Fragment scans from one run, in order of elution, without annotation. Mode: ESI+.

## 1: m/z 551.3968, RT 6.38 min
m/z Int.
131.0011 12
184.0739 10
197.1272 9
206.1255 12
243.1460 8
319.1905 8
337.2054 18
374.2575 100
374.7567 37
551.3998 16

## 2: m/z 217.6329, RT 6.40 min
m/z Int.
81.0703 21
83.0843 9
131.0017 45
140.9853 11
149.0112 38
167.0217 31
197.1195 100
206.1242 60
213.9391 10
215.0770 9

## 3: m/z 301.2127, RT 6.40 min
m/z Int.
81.0710 13
133.0975 17
134.9434 14
161.1277 13
179.1024 8
246.9896 10
257.2186 12
282.2750 10
283.2556 11
301.2103 100

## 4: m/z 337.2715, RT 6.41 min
m/z Int.
110.1055 11
123.1190 16
167.0256 24
176.1557 11
197.1199 19
202.2482 10
206.1211 11
255.1273 11
335.1926 14
337.2689 100

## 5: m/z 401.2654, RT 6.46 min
m/z Int.
201.1613 14
206.1234 12
248.1438 12
252.1375 12
337.2469 15
399.1548 15
399.2729 33
399.3045 100
399.4127 12
401.2664 91

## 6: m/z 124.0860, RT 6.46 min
m/z Int.
79.0549 5
80.0181 8
107.0599 6
115.9619 8
124.0872 100

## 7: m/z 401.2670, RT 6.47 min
m/z Int.
226.1086 5
263.2368 8
326.2148 6
335.1802 6
350.7973 5
377.2429 6
382.7567 5
399.1747 7
399.3086 31
401.2668 100

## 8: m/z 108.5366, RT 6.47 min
m/z Int.
87.0048 12
88.5050 11
88.6766 5
96.0079 24
97.5007 12
98.5145 100
106.5201 13

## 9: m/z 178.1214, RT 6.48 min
m/z Int.
95.0870 6
100.9979 6
119.0503 29
136.0867 6
168.1115 3
178.1222 100

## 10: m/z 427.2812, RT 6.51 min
m/z Int.
126.0315 20
149.0124 7
248.1392 58
335.1979 7
337.2058 12
374.2581 39
374.7627 16
375.2617 14
425.2761 10
427.2810 100

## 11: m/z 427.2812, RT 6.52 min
m/z Int.
197.1229 6
248.1408 28
249.1460 4
337.2047 9
374.2608 27
374.7606 18
375.2657 7
393.2316 4
394.2472 4
427.2795 100

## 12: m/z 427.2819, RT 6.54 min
m/z Int.
126.0296 12
190.0361 9
248.1408 52
337.2069 7
374.2552 51
374.7623 21
393.2269 10
425.2725 13
425.7791 7
427.2816 100

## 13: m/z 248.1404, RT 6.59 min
m/z Int.
124.0822 15
126.0352 21
153.8883 9
190.0353 11
203.1357 8
208.0436 10
212.1356 8
221.1471 10
233.1436 10
248.1401 100

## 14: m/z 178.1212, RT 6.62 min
m/z Int.
79.0542 11
91.0349 10
91.0529 8
119.0475 17
143.0365 8
160.0093 7
168.0983 10
172.9418 10
178.1216 100

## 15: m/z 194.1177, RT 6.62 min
m/z Int.
84.9597 10
98.9766 9
135.0449 39
152.9328 9
177.0638 11
188.9565 9
194.1190 100

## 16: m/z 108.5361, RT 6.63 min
m/z Int.
87.0043 100
96.0103 74
98.9511 31

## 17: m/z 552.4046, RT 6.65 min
m/z Int.
104.1081 30
184.0730 100
294.1201 7
367.3142 7
369.3353 19
410.7653 6
512.2599 6
534.3870 11
536.3342 6
552.4025 61

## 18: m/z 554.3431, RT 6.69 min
m/z Int.
106.0483 22
155.0104 16
173.0200 15
184.0724 72
369.3355 85
370.3353 22
449.2983 15
536.3303 28
552.4037 100
554.3384 54

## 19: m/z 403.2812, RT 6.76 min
m/z Int.
157.9951 6
214.1945 7
231.0557 7
251.9903 6
298.2584 9
329.2121 8
350.2534 7
401.2415 9
401.3470 7
403.2800 100

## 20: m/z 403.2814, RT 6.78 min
m/z Int.
184.0763 11
230.9372 9
264.2729 9
276.9891 12
297.0644 14
353.1751 10
370.6756 12
372.2715 9
401.2637 11
403.2758 100

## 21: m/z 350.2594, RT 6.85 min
m/z Int.
149.0173 21
167.0219 32
223.0463 42
238.0586 18
239.0787 55
264.2691 25
295.1928 25
313.2794 25
331.2137 44
350.2581 100

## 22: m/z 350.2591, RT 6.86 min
m/z Int.
203.1318 8
223.0468 12
238.0710 15
239.0781 26
239.2351 9
240.0843 10
252.0902 9
264.2666 9
331.2136 33
350.2594 100

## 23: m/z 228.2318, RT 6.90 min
m/z Int.
95.0862 7
102.9600 6
107.9279 5
114.1165 8
148.9899 11
181.9765 6
184.0261 9
187.9908 7
228.2341 100

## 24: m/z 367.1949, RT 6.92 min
m/z Int.
119.0895 11
142.0247 10
147.0792 9
231.0751 10
265.1225 9
267.0886 12
288.1815 9
351.2091 9
365.1303 14
367.1932 100

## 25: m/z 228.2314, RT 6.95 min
m/z Int.
84.0813 6
119.9490 4
125.1401 7
136.9519 3
164.9832 5
203.1167 5
204.0299 7
213.1375 4
218.9541 5
228.2339 100

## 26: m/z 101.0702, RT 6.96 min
m/z Int.
79.0195 10
88.0241 20
90.0021 13
98.0042 9
98.0200 14
101.0696 100

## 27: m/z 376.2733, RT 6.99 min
m/z Int.
95.0839 10
112.0274 26
207.1322 10
244.1469 17
265.2563 14
330.2092 9
339.2242 23
358.3004 10
374.1031 8
376.2757 100

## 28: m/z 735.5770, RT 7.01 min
m/z Int.
184.0730 36
185.0749 3
376.2683 3
379.2816 100
380.2823 17
381.2891 3
554.4196 3
554.9160 2
732.5558 10
733.5577 4

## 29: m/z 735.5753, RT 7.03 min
m/z Int.
86.0961 3
124.9986 4
184.0730 70
186.0770 4
313.2740 4
376.2790 4
379.2814 100
380.2840 17
732.5569 28
733.5511 11

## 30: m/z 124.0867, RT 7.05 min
m/z Int.
123.0637 9
123.0922 42
123.1151 10
124.0364 32
124.0625 12
124.0871 100

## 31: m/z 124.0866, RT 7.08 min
m/z Int.
123.0554 21
123.0899 14
124.0401 13
124.0865 100

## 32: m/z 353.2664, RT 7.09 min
m/z Int.
151.0364 8
181.1572 8
184.0733 43
190.1131 12
237.0967 9
331.3012 14
343.3036 12
351.2047 31
351.2304 30
353.2631 100

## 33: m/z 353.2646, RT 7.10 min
m/z Int.
147.0886 10
167.0716 9
184.0707 14
264.2634 11
316.0970 9
331.3029 16
334.1147 8
343.2964 10
351.2149 28
353.2650 100

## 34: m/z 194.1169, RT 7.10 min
m/z Int.
130.9433 6
135.0460 23
163.0434 8
172.0361 6
191.0874 7
194.1149 100

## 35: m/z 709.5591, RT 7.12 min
m/z Int.
124.9978 3
184.0725 47
185.0751 7
353.2664 28
354.2668 7
379.2380 4
379.2813 100
380.2846 17
706.5360 13
707.5476 7

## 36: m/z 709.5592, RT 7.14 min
m/z Int.
184.0729 88
185.0748 9
265.2483 6
353.2679 31
354.2734 9
357.3025 8
379.2805 100
380.2852 24
706.5387 23
707.5463 8

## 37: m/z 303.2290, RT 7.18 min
m/z Int.
85.1012 6
105.0680 9
151.1538 10
177.1607 10
221.1523 7
263.1664 6
301.1392 13
301.2029 8
301.2796 9
303.2259 100

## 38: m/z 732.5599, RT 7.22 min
m/z Int.
184.0721 17
185.0746 1
339.2188 2
376.2722 4
376.7758 2
379.2813 100
380.2846 16
554.4209 3
554.9140 1
732.5547 6

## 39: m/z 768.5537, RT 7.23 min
m/z Int.
184.0716 44
341.3006 23
343.1946 13
478.3332 11
588.9157 10
627.5378 100
628.4778 10
628.5419 54
629.5408 12
768.5595 65

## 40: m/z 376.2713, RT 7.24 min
m/z Int.
121.0986 17
279.0634 11
321.2097 14
335.1687 20
339.2170 33
347.4125 11
357.2305 14
357.2932 27
374.2923 23
376.2769 100

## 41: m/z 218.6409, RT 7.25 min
m/z Int.
95.0852 14
97.0993 10
131.0051 22
140.9666 13
143.1309 16
149.0115 14
177.9506 10
207.1328 100
211.8808 11
216.1139 13

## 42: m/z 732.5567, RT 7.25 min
m/z Int.
184.0725 44
339.2202 2
376.2735 4
379.2823 100
380.2846 15
381.2907 2
479.3250 2
554.4191 3
554.9187 2
732.5560 11

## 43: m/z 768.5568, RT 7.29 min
m/z Int.
184.0732 45
185.0759 8
203.1779 10
341.3047 26
343.1949 11
588.9070 11
627.5319 100
628.5380 33
629.5393 9
768.5546 77

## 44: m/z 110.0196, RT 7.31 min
m/z Int.
87.0038 74
88.0240 23
96.0103 34
97.0110 12
98.0144 100
99.0196 39
104.0187 18
107.0162 20

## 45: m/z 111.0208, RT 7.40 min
m/z Int.
87.0033 100
88.0004 34
88.0223 17
88.9513 17
95.9888 17
96.0112 74
97.0005 17
97.0133 22
99.0136 37
100.0096 23

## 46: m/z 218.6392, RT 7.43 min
m/z Int.
95.0873 9
130.9989 20
137.1339 9
140.9937 7
149.0114 11
195.9422 8
198.1276 23
207.1333 100
208.1331 9
217.1080 20

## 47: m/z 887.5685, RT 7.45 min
m/z Int.
203.1777 9
283.0202 23
341.3031 32
625.5172 18
626.5090 9
627.5347 100
628.5411 47
629.5482 22
630.5522 12
885.5462 10

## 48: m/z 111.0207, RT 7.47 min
m/z Int.
87.0044 53
88.0031 16
96.0090 45
97.0088 25
97.1038 17
99.0126 100
105.0171 17
106.0153 14
109.0175 12
109.0392 21

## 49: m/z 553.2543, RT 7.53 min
m/z Int.
171.1209 12
180.9562 11
289.9577 9
339.2224 19
410.7246 10
410.7683 13
447.5442 11
455.0374 19
526.9997 12
553.2570 100

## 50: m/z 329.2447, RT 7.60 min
m/z Int.
75.0256 12
107.0858 10
162.0178 10
174.0388 8
217.1932 9
281.1422 8
286.3106 16
307.0517 8
313.2707 8
329.2412 100

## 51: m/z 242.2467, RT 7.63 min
m/z Int.
107.9532 5
158.9599 12
201.0829 11
242.2444 100

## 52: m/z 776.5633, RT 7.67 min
m/z Int.
93.0689 9
119.0857 7
184.0726 100
185.0770 7
307.2988 11
385.2736 31
386.2712 14
392.2888 13
508.3104 7
776.5604 32

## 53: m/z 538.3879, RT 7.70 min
m/z Int.
198.0600 14
343.1925 26
366.3250 13
397.3706 80
398.3753 26
411.2625 14
519.0287 16
535.2580 18
536.2639 16
538.3918 100

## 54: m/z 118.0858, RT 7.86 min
m/z Int.
105.5218 12
118.0861 100

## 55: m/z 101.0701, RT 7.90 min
m/z Int.
88.0242 32
89.0008 22
97.5135 13
99.5317 25
101.0696 100

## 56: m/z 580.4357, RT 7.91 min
m/z Int.
104.1067 26
124.9992 11
184.0725 74
211.9536 5
411.2953 5
520.5566 3
524.4725 4
577.5233 4
578.5203 4
580.4333 100

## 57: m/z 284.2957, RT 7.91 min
m/z Int.
81.0629 2
113.1331 2
116.1006 3
158.0961 3
217.0804 2
239.2530 3
242.2357 4
263.9001 3
272.2904 4
284.2933 100

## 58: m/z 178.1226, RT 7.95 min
m/z Int.
91.0531 18
101.0020 7
135.9282 5
150.1004 8
166.9985 9
178.1249 100

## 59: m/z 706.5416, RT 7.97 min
m/z Int.
86.0959 3
124.9978 5
184.0725 100
185.0791 7
186.0764 1
413.2604 1
703.5742 13
704.5834 6
706.5396 23

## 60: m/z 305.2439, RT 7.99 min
m/z Int.
305.1663 7
305.2047 10
305.2409 100
305.3039 8

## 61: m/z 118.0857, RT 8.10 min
m/z Int.
104.0171 11
118.0850 100

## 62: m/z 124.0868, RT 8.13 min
m/z Int.
83.0255 5
124.0869 100

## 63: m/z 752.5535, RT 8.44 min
m/z Int.
184.0720 100
185.0745 11
361.2731 16
364.2647 12
389.3005 14
577.5260 24
611.5452 13
695.4566 14
750.5358 17
752.5637 36

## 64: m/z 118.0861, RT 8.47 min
m/z Int.
85.9432 5
118.0862 100

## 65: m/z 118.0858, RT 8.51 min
m/z Int.
117.9580 4
118.0522 8
118.0865 100
118.1408 4

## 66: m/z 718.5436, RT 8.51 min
m/z Int.
184.0748 100
186.0728 19
204.0871 32
205.0893 11
264.2686 13
520.5116 11
577.5203 80
578.5214 39
579.5244 12
718.5422 32

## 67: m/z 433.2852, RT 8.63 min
m/z Int.
184.0748 7
188.1061 20
216.1360 20
231.1489 8
333.1584 7
375.2092 13
376.2111 7
377.2242 11
418.2592 12
433.2848 100

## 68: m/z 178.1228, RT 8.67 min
m/z Int.
91.0546 4
119.0472 25
178.1243 100

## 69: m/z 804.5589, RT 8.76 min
m/z Int.
146.9635 4
146.9841 4
184.0472 5
184.0731 100
185.0742 6
621.4673 4
621.5092 4
745.4803 4
802.6587 3
804.5628 14

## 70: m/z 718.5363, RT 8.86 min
m/z Int.
184.0725 46
219.2102 5
308.2898 11
313.2732 7
339.2884 5
575.5020 13
577.5169 100
578.5219 26
716.5712 14
718.5439 54

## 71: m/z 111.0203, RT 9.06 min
m/z Int.
87.0033 85
88.0048 62
96.0046 32
97.0100 100
100.0083 32
102.1403 48
108.9965 49
109.0207 91

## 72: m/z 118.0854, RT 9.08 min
m/z Int.
78.9858 7
105.0102 10
118.0842 100

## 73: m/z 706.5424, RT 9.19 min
m/z Int.
124.9994 6
166.0661 1
184.0726 100
185.0766 8
186.0743 3
468.3054 2
703.4507 2
703.5740 9
704.5614 4
706.5351 25

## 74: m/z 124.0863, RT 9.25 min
m/z Int.
115.9645 4
124.0862 100

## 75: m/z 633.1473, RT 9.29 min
m/z Int.
184.0707 6
285.0105 7
357.0678 12
371.1032 8
372.1020 7
447.1035 8
629.5396 6
630.4374 12
631.4598 6
633.1490 100

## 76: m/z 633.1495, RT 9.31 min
m/z Int.
175.0311 7
287.0065 8
333.0472 7
355.0730 8
361.0180 7
372.1092 7
373.1015 9
630.4572 9
630.5773 13
633.1494 100

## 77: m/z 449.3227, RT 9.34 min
m/z Int.
145.0841 8
187.0077 4
198.1872 4
206.2010 5
231.1199 4
313.0980 6
337.2167 5
383.8593 5
447.2932 9
449.3224 100

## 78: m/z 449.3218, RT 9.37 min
m/z Int.
91.0520 4
111.1160 3
129.1532 4
283.2409 3
284.1641 5
341.2351 4
374.0714 4
407.2916 4
447.2889 10
449.3244 100

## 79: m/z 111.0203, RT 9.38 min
m/z Int.
77.9993 19
87.0030 37
88.0060 60
88.0215 19
96.0090 38
97.0102 100
98.0070 20
100.0125 52
106.0137 63
109.0190 93

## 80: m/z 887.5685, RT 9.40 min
m/z Int.
283.0169 16
305.9830 7
341.3029 31
625.5239 8
626.5177 7
627.5369 100
628.5404 50
629.5469 22
885.5578 11
887.5743 7

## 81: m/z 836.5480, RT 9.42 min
m/z Int.
184.0730 100
185.0745 7
575.4977 9
577.5198 10
651.5360 35
652.5369 14
653.5356 8
655.5581 8
834.6027 22
836.5469 11

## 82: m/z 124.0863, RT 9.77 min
m/z Int.
115.9640 3
124.0867 100

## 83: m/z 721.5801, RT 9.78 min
m/z Int.
86.0953 1
121.1018 1
124.9984 3
184.0726 100
185.0771 5
361.2752 1
577.5165 12
578.5172 4
718.5347 4
721.5823 20

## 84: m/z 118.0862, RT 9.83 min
m/z Int.
116.9689 10
117.0688 15
117.1079 6
117.9574 11
118.0855 100

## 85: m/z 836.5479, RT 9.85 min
m/z Int.
184.0732 100
185.0783 11
575.5076 10
577.5206 19
651.5365 50
652.5373 25
653.5509 9
655.5580 7
834.6065 22
836.5463 18

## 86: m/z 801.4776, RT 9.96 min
m/z Int.
146.9796 11
181.1201 16
184.0723 97
185.0791 11
199.1313 11
603.3599 11
797.5939 11
798.5318 20
798.5796 11
801.4761 100

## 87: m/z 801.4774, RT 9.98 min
m/z Int.
146.9808 16
184.0727 100
185.0757 7
207.0986 7
419.2400 9
623.5005 8
747.4944 7
798.5508 9
798.6006 10
801.4752 43

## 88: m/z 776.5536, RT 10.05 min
m/z Int.
146.9817 28
184.0730 100
385.2745 29
386.2774 14
597.4900 11
637.5551 17
721.4802 13
774.5410 22
774.6186 10
776.5616 22

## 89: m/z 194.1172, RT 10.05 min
m/z Int.
135.0424 26
136.0461 9
138.0804 16
143.9806 9
152.0477 12
194.1190 100

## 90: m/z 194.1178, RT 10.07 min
m/z Int.
135.0208 11
135.0424 100
192.1218 13
194.1190 73

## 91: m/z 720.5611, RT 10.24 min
m/z Int.
125.0004 5
184.0723 100
185.0738 5
264.2695 1
556.5307 3
577.5176 9
578.5156 3
579.5328 2
718.5763 5
720.5627 11

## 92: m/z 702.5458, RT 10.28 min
m/z Int.
155.0091 12
184.0743 89
279.2692 23
337.2713 10
339.2890 100
340.2912 24
364.2628 41
561.5216 31
562.5250 16
702.5484 55

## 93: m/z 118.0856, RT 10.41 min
m/z Int.
96.5150 12
118.0862 100

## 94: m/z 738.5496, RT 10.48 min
m/z Int.
121.1003 2
184.0732 57
203.1763 2
219.2076 2
311.2592 5
597.4885 10
598.4937 5
603.5237 6
735.5356 3
738.5508 100

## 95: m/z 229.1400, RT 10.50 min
m/z Int.
108.0434 12
135.1147 7
163.9628 5
188.9752 8
189.1139 18
204.9879 11
211.1187 14
229.1387 100

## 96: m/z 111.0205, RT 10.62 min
m/z Int.
88.0013 45
89.0003 30
89.9939 16
96.0093 25
97.0101 100
98.0070 42
99.9446 17
100.0096 45
106.0105 30
109.0189 54

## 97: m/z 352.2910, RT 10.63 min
m/z Int.
85.9582 8
98.0934 5
124.9953 5
184.0741 92
264.2687 100
265.2657 13
297.1051 5
343.2870 20
343.7542 5
350.2652 6

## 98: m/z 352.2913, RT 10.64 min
m/z Int.
124.9976 13
184.0739 100
185.0733 6
196.0956 5
236.1486 6
262.2551 8
264.2694 35
292.1039 6
343.2867 14
343.7914 7

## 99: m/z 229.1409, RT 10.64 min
m/z Int.
91.9561 7
120.9753 10
145.9616 9
162.9969 5
163.9413 10
165.9669 6
172.0842 7
186.9537 9
188.1192 12
229.1433 100

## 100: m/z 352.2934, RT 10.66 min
m/z Int.
124.9999 9
184.0737 100
185.0785 16
264.2676 62
265.2701 18
316.1034 5
322.2638 4
343.2815 21
343.7941 16
350.1975 5

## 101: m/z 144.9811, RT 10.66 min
m/z Int.
99.0189 7
104.0432 16
119.9727 8
121.9648 92
123.9664 14
127.1406 4
131.9629 25
144.9840 100

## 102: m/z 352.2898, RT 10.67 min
m/z Int.
83.0860 5
125.0013 7
184.0728 100
184.1062 4
185.0774 9
264.2678 59
265.2681 15
343.2872 40
343.7832 8
350.1725 5

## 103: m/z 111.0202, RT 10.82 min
m/z Int.
89.0007 23
97.0114 80
99.9482 19
100.0090 25
106.0085 20
109.0209 100

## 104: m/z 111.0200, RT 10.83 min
m/z Int.
79.0007 23
87.9894 19
88.0037 100
96.9635 13
97.0089 62
98.0072 54
100.0142 34
109.0193 16

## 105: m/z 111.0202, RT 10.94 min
m/z Int.
78.9993 13
87.0049 11
88.0058 35
96.0109 12
97.0108 100
98.0073 10
99.0125 13
100.0113 29
106.0151 41
109.0188 73

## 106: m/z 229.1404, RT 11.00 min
m/z Int.
90.0561 7
114.9702 9
116.9508 9
119.9741 19
158.9650 15
181.9783 12
190.0958 7
198.0250 9
227.1352 8
229.1430 100

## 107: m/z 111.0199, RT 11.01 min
m/z Int.
88.0066 35
94.8942 9
97.0094 100
98.0054 26
100.0085 23
109.0180 39
111.0192 21

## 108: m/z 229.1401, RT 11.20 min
m/z Int.
110.0583 9
119.9715 8
123.0927 13
148.0851 10
149.0725 9
168.0702 8
177.9537 7
188.9900 7
211.1204 17
229.1393 100

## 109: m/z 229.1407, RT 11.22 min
m/z Int.
113.0271 4
119.9744 11
142.9901 5
145.9520 8
163.0107 6
163.9593 6
184.8870 4
186.9829 16
203.0973 5
229.1410 100

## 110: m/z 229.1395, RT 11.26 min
m/z Int.
121.9844 6
148.0888 8
149.0682 19
163.9604 6
165.9594 7
172.0899 6
186.1253 6
188.1074 7
211.1255 7
229.1388 100

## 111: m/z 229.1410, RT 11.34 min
m/z Int.
90.9753 8
165.9636 9
211.1259 13
229.1390 100

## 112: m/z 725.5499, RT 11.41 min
m/z Int.
184.0744 100
337.2745 17
339.2862 45
359.2560 17
542.4940 26
583.5055 14
587.5439 17
666.4818 30
722.5134 30
725.5567 46

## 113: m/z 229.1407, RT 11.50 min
m/z Int.
119.9739 8
145.9526 5
147.0636 6
148.0897 6
149.0715 6
162.1040 5
163.9620 10
186.9805 5
189.1098 6
229.1411 100

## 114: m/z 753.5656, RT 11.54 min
m/z Int.
146.9830 15
184.0726 100
361.2762 11
385.2735 14
386.2765 24
387.2796 15
697.4764 10
749.5318 9
750.5352 28
753.5636 10

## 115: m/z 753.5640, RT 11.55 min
m/z Int.
146.9814 14
184.0728 100
361.2751 11
364.2592 10
365.2634 11
385.2756 16
386.2766 18
387.2747 10
749.5305 13
750.5380 33

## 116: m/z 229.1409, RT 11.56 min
m/z Int.
123.0941 6
124.0884 5
145.9538 5
147.9465 5
165.9659 6
170.0737 8
171.0911 6
188.1185 6
211.1263 6
229.1404 100

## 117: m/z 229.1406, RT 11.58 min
m/z Int.
90.9767 3
124.0852 3
146.9559 2
153.0487 3
162.9979 2
163.9652 4
182.8853 2
187.0882 3
188.1237 3
229.1419 100

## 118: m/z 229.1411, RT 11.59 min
m/z Int.
110.0928 5
119.9751 16
136.0854 12
142.9941 8
148.1017 12
154.0504 9
163.9651 7
186.9820 5
190.8981 5
229.1426 100

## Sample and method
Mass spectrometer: maXis
Run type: pooled QC
Study: CalTech murine model autism study
Tags: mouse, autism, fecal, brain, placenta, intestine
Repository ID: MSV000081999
